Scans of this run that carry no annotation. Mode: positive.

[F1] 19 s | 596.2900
561.2194   999
433.1827   707
217.0940   520
389.1573   421
579.2313   416
173.0712   333
155.0604   228
451.1870   181
345.1340   169
327.1202   58
323.1483   50
261.1201   43

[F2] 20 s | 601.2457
601.2537   999
299.1399   522
173.0819   393
566.3014   268
389.1766   208
155.0695   201
336.0393   103
303.1383   98
478.2421   92
433.2010   88
217.1028   83
177.0349   75
301.1123   73
456.2436   60

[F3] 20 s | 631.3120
631.3103   999
217.1074   426
433.2115   339
173.0799   278
155.0692   246
389.1805   228
345.1475   221
549.7720   109
477.2313   98
613.8185   98
111.0431   73
605.2906   70
316.1560   67
261.1316   66

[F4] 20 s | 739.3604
739.3665   999
433.2098   261
217.1059   245
649.3069   224
173.0809   223
693.3473   89
606.0617   83
501.0540   80
155.0696   76
446.0576   72
445.0630   71
389.1970   70
730.8441   69
633.0923   68

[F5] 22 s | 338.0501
177.0443   999
179.0419   894
285.0478   185
88.0645   159
230.0492   130
71.0375   125
232.0473   82
320.9300   65
283.0426   61
90.0615   60
98.9869   54

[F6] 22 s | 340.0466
323.1656   999
217.1053   915
179.0413   865
173.0831   517
177.0429   411
181.0389   340
305.1628   284
155.0716   253
88.0639   242
90.0633   224
261.1269   158
287.0432   138
73.0368   118
111.0422   115

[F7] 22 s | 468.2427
433.2060   999
217.1069   564
451.2189   544
468.2489   536
173.0804   341
155.0698   258
389.1791   138
261.1409   124
323.1776   117
451.2012   111
345.1510   103
111.0441   81
253.8630   57
203.0547   54

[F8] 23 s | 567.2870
260.9306   999
262.9275   824
484.9030   687
269.0045   433
424.9206   377
426.9393   336
96.9239   330
402.8937   306
112.8950   292
244.9488   254
484.9459   224
276.8876   203
426.7310   189
344.9796   189

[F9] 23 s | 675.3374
217.1153   999
495.1790   980
418.8653   832
292.8674   696
657.1588   695
576.9430   651
548.9709   635
276.9076   564
592.9531   495
136.9416   470
428.7543   421
510.7700   383
114.8924   363
314.9755   361

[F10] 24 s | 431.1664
234.9029   999
332.8763   775
136.9320   720
114.8867   44

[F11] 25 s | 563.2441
563.2460   999
300.9457   490
136.9395   338
464.9519   303
218.9424   266
316.9198   183
480.9253   174
398.9209   130
284.9720   107
382.9497   96
202.9679   65
234.9161   47

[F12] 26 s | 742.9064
742.9059   999
562.9291   666
300.9451   611
480.9260   504
316.9200   437
578.9064   321
218.9409   292
464.9517   287
136.9406   208
292.8780   182
284.9721   177
644.9282   163
398.9233   129
382.9515   114

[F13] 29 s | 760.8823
760.8918   999
700.8574   939
482.9286   694
300.9447   631
580.9052   558
578.9077   557
316.9164   450
520.8720   384
602.8548   362
302.9432   358
218.9458   358
318.9106   351
480.9302   323
340.8850   311

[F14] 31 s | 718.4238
718.4232   999
454.1700   258
425.1306   209
426.1404   101
453.1743   75
316.9198   63
426.1605   60
658.1249   45
668.8718   30
658.1004   30

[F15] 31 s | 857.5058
471.1630   999
471.0339   219

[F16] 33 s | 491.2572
491.2610   999
409.1618   608
409.1933   123
59.0658   121
294.9255   60
147.1048   42
104.1035   35
409.1379   35

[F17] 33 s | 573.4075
573.4079   999
187.0996   398
564.8994   312
133.0872   124
89.0616   90
513.1779   89
409.1649   80
439.2829   55
101.0970   53
145.1191   42
528.3748   40
131.1056   40
431.1523   36
425.1308   36

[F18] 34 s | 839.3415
453.1668   999
425.1354   289
839.3359   130

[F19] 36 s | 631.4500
437.1928   999
631.4499   248
453.1682   106

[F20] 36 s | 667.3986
667.3990   999
650.3090   204
473.2585   161
453.1674   88
195.0325   29
437.1979   25
650.3463   23
253.0921   19
59.0596   17
253.0842   14
155.0683   10
415.1911   9
665.2723   9
641.3137   9

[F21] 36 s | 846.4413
415.2103   999
432.2376   382
846.4426   151
119.0851   106
281.1375   65

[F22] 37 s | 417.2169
417.2178   999
119.0847   726
120.0880   475
121.0916   138
135.0793   55
399.2121   41

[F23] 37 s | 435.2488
418.2207   999
119.0838   262
120.0882   250
435.2458   155
135.0787   89
136.0831   89
121.0910   72
137.0850   59
284.1430   51

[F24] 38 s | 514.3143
514.3174   999
100.1118   150
415.2136   111
119.0846   64
135.0804   16
83.0845   14
454.1552   12
497.3670   8

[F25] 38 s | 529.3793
453.1660   999
520.8594   723
415.2141   528
244.2248   527
115.0667   312
416.2039   264
119.0786   247
133.0819   168
89.0598   168
281.1375   163
416.2241   132
191.1265   89
159.1380   82
87.0499   60

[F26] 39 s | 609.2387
195.0347   999
609.2413   380
116.9669   86

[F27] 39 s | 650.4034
650.4048   999
219.1732   547
415.2084   521
432.2403   283
119.0844   103
281.1371   102
456.1642   92
454.1791   74
437.1834   37
455.1700   31
438.1908   30
295.1258   25

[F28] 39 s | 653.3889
653.3828   999
437.2000   195
453.1613   106
416.2152   68
145.1277   27
195.0389   23
417.2209   23
644.9371   21
439.2003   17
133.0834   14
101.0984   11
379.2769   11
119.0866   9
455.1721   9

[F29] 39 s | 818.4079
415.2098   999
432.2371   551
387.1781   223
818.4145   185
404.2112   165
119.0842   103
281.1395   61

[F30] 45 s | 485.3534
485.3539   999
476.8434   356
468.3696   214
467.3818   146
432.3551   108
177.1044   78
191.1269   65
89.0626   65
133.0887   58
450.3438   55
159.1407   52
414.3234   42
59.0528   38
278.7073   35

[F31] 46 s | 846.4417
415.2116   999
432.2382   337
846.4429   114
119.0860   92
281.1385   55

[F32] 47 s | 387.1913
387.1951   999
331.1328   966
370.1879   597
175.0150   395
314.1257   382
313.1233   150
275.0676   138
231.0777   92
227.0456   58
83.0515   43

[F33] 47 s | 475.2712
475.2719   999
59.0630   223
458.2342   51
363.1776   38
60.0659   33
440.3074   31
430.2298   23
135.0797   18
119.0852   16
458.2051   11
189.0717   10

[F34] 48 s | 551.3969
453.1684   999
551.3931   373
491.1234   137
542.8787   65

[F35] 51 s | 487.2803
487.2791   999
59.0628   344
406.3567   22
133.0988   17
434.3171   15
416.3766   15

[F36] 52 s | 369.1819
313.1201   999
369.1848   617
257.0574   143
83.0503   121
227.0512   69
175.0131   69

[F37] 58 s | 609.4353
609.4360   999
195.0353   722
600.9123   111
116.9665   59
191.1253   41
89.0600   38
159.1398   35
549.3505   33
572.3942   29

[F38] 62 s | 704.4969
704.5061   999
272.2593   360
687.4804   136
547.3289   34
133.0852   31
89.0573   25
644.2101   22
547.3064   20

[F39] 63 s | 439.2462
119.0854   999
439.2462   659
261.1148   513
403.3221   256
133.0620   221
305.1681   160
240.1566   122
214.9588   91
239.1547   76
353.2481   62
422.3670   61
59.0617   53
178.1105   52
239.1405   46

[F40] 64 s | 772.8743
772.8818   999
59.0630   193
272.2615   128
474.2894   51
263.1263   47
769.3416   32
59.0720   27
161.1373   15
543.3068   14
330.2577   11

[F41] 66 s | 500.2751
500.2806   999
359.2623   320
491.3556   218
89.0625   155
393.2916   98
482.2734   70
159.1360   62
359.2450   47
119.0927   36
59.0513   25
205.1757   24

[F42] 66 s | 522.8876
522.8911   999
320.9272   535
318.9189   486
393.0845   431
98.9859   279
449.1561   277
167.0013   253
208.9457   189
272.2561   180
320.9131   156
393.1055   86
93.0129   63
208.9582   31
202.9721   31

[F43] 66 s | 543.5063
272.2588   999
184.0732   519
543.5076   399
525.3150   323
185.0746   141
104.1082   124
487.0979   107
526.8891   79
526.1713   68
534.9066   60
217.1859   51
534.8795   48
526.3990   44

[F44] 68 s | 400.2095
133.0642   999
233.1155   851
187.1119   363
119.0853   214
159.1149   169
383.1871   144
300.1589   87
199.0717   86
249.1101   74
383.2664   70
157.1024   67
142.0761   64
300.1759   62
337.1851   53

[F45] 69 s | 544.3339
544.3283   999
526.8886   390
184.0728   223
272.2559   99
273.2560   98
526.3274   79
358.2257   65
527.1862   52
322.9162   41
206.9690   25
93.0147   22
119.1031   19
104.1050   17

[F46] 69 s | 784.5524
784.5519   999
388.2308   224
189.1523   88
184.0799   67
235.1526   33
358.2217   27
159.1435   27
399.2503   14

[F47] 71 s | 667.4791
667.4826   999
389.2295   112
607.2776   59
650.3109   46
59.0558   42
147.1018   22
263.7054   19
161.1210   15
89.0571   11

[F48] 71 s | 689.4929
274.2733   999
654.3016   538
275.2782   499
495.3343   373
217.1857   264
191.1222   198
672.4539   186
159.1405   181
411.1958   146
59.0509   129
133.0856   110
494.3265   106
275.2587   79
184.0737   65

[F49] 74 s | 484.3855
484.3832   999
467.3715   656
449.3593   405
431.3457   266
327.2054   258
413.3385   254
421.3649   194
403.3584   175
389.3462   78
263.2366   75
467.3270   57
319.2541   47
467.0011   43
431.3736   41

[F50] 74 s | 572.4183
572.4238   999
462.2125   259
212.2388   150
274.2776   132
460.2176   109
239.1687   70
275.2683   66
537.4122   66
563.9078   61
177.1105   57
555.4235   53
133.0948   52
205.1516   49
563.9276   40

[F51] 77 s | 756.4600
358.2160   999
756.4564   426
359.2158   120
399.2460   70
360.2193   54

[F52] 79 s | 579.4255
579.4268   999
521.3365   436
452.1674   156
562.2706   151
184.0723   128
570.8968   114
503.3208   43
451.1769   41
59.0505   34
159.1423   32
570.9069   30
543.2972   30
520.3369   29
205.1358   27

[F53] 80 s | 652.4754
652.4722   999
184.0749   177
358.2072   165
540.2061   132
625.2078   76
594.1607   74
203.1629   65
330.2584   55
635.3447   38
59.0610   32

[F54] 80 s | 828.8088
828.8076   999
811.8248   222
415.2133   67
358.2139   42
488.9097   35
718.8528   31
394.9088   21
718.8893   17
811.4575   12
284.9450   11
172.9774   10

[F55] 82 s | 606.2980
606.2951   999
547.2209   205
288.2434   49
104.1076   48
496.1941   26
451.1635   20
496.1732   17
548.3416   14
604.3613   13
184.0661   13
589.4400   9

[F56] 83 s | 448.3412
431.1745   999
448.3428   224
375.1117   197
223.0521   102
279.1156   60
319.0501   44
335.1798   42

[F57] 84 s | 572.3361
572.3381   999
184.0736   539
460.2191   46
350.2477   27
462.2261   26

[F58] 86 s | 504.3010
504.3000   999
487.1958   328
445.2373   312
362.2901   264
431.1322   166
407.3378   86
405.3492   86
486.2913   71
445.2104   67
104.1082   44
81.0686   38
135.0206   25
59.0614   16
223.0562   16

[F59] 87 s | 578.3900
520.3348   999
578.3900   158
451.1660   136
184.0734   124
561.2751   119
502.3305   62

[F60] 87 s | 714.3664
520.3400   999
714.3560   155
184.0717   89

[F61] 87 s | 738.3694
544.3405   999
184.0740   134
738.3589   88
544.4042   51

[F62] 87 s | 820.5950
820.5989   999
542.3237   183
635.3803   108
133.0873   24
803.5620   21
518.3176   21
483.2472   19
803.3206   15
635.4202   14
803.5991   10
177.1105   9
591.3770   8

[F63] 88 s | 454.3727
454.3755   999
283.1746   692
437.3440   426
133.0858   188
89.0600   152
195.1262   64
287.1621   52
177.1138   49
101.0622   31
100.1110   31
149.0230   30

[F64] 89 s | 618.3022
618.3110   999
558.2841   200
502.2604   69
104.1082   62
184.0764   36
455.3427   28
499.2213   28
520.3441   26
455.1879   24
319.1972   23
502.2450   21
545.1814   18
424.3499   16
343.1967   14

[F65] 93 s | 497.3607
184.0734   999
185.0763   282
479.3314   71
125.0004   41

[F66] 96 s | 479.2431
434.1862   999
479.2436   878
462.1834   627
406.1202   420
134.0399   383
338.2828   153
195.0388   151
405.1229   101
349.0665   93
435.2442   70
377.0951   65

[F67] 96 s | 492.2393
492.2437   999
59.0623   448
475.2993   267
251.0450   174
307.1028   117
363.1689   109
59.0815   59
447.1580   40
419.2268   39
419.2434   39
195.0398   27

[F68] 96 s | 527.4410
527.4480   999
59.0618   288
328.2043   221
510.4116   122
483.1696   59
467.1878   59
195.0335   57
300.2888   47

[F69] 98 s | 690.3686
496.3386   999
690.3659   198
184.0731   92
478.3285   42

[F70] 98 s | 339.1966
189.1262   999
133.0642   513
219.0233   163
158.9949   88
98.9762   66
105.0716   43

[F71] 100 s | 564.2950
547.2643   999
119.0864   560
413.2040   402
534.2917   402
547.2332   304
555.9169   182
515.3182   179
515.3370   125
427.1761   114
544.9143   103
133.0643   93
496.3427   90
491.1581   81
104.1041   79

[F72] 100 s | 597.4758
535.2884   999
59.0622   678
104.1082   644
498.3414   583
496.3343   566
184.0706   493
498.3614   389
479.2538   318
497.3419   291
579.5255   262
537.1754   252
300.2905   227
219.1765   226
536.2711   202

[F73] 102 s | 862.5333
534.2927   999
475.2168   88

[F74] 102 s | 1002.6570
1002.6588   999
991.6729   158
496.3394   99
534.2917   78
518.3134   30
478.3229   17
536.3028   14
910.5345   14
568.3353   11
510.3463   10
104.1093   10
762.9841   8
475.2265   8

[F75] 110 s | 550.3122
533.2886   999
550.3145   944
119.0858   396
237.1628   265
309.1332   142
413.1943   136
184.0734   119
279.1240   96
133.0664   91
297.1293   49
135.0828   46

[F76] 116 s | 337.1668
337.1682   999
319.1965   484
151.0950   324
152.0987   241
170.9940   149
89.0614   130
185.0107   128
320.2864   128
133.0846   77
335.1492   72
279.0935   57
151.0049   50
156.9796   49
153.0220   48

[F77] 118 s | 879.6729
599.4355   999
319.1944   470
337.2074   112
879.6683   95

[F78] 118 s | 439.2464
319.1952   999
337.2066   220
379.2210   162

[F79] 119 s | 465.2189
235.1483   999
331.1429   536
237.1620   314
465.2185   257
220.1246   231
197.0711   131
119.0853   111
281.1108   104
223.1476   96
131.0885   54
313.1318   52
387.2012   52
299.1237   51
225.0668   49

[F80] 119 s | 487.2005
487.2020   999
219.0533   147
353.1305   96
293.2367   23
426.9978   18
157.0669   17
209.2040   6

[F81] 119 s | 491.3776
435.1691   999
229.0018   350
183.0418   155
165.0307   95
379.1078   93
117.0106   59
147.0217   51

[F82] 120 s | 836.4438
372.2316   999
836.4367   110
532.3301   47

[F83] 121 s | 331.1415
235.1487   999
220.1234   796
286.2766   687
281.1104   330
314.1487   311
313.1338   225
268.2652   208
258.2809   201
222.1325   170
273.0107   157
91.0535   143
205.1032   109
149.0210   91
299.1138   88

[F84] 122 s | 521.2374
465.1811   999
259.0067   381
401.1866   242
504.2608   209
213.0552   196
401.2043   188
503.4193   149
503.3979   136
467.3924   115
195.0357   86
510.3505   80
409.1086   72
184.0764   66
83.0551   61

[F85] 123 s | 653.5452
653.5450   999
59.0624   142
549.2991   80
195.0365   69
617.3141   42
627.2404   32
593.4815   31
437.1965   27
368.2551   25
533.3461   20
184.0741   17
567.1817   10

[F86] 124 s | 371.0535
371.0505   999
195.0360   947
59.0637   401
116.9668   376
329.0034   285
232.9785   180
250.9600   133
336.3175   93
135.1121   78
161.0341   64
159.0144   64
311.0160   59
134.9735   59
268.9472   55

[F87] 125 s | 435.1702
229.0029   999
183.0407   582
165.0293   412
195.0333   408
379.1136   382
418.2271   293
117.0125   166
314.9896   127
417.3412   117
375.2249   111
418.2484   88
147.0226   87
375.0048   83
319.1892   77

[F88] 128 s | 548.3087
531.2735   999
119.0858   367
548.3038   358
263.1272   117
397.2003   113
133.0645   66
411.1802   54

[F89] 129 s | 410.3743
410.3747   999
149.0226   858
59.0632   319
393.2271   230
167.0336   174
261.1527   118
279.1653   61
71.0882   52
393.2473   48
245.1897   38

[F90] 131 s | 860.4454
372.2332   999
860.4416   415
531.2792   278
548.3101   154

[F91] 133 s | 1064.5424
576.3300   999
531.2729   235
1064.5374   107

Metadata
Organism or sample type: Homo sapiens
Sample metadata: clinical group: stopped therapy within 6 months due to arthralgia; treatment: before aromatase inhibitor therapy; method: positive mode; time: baseline; material: serum
Title: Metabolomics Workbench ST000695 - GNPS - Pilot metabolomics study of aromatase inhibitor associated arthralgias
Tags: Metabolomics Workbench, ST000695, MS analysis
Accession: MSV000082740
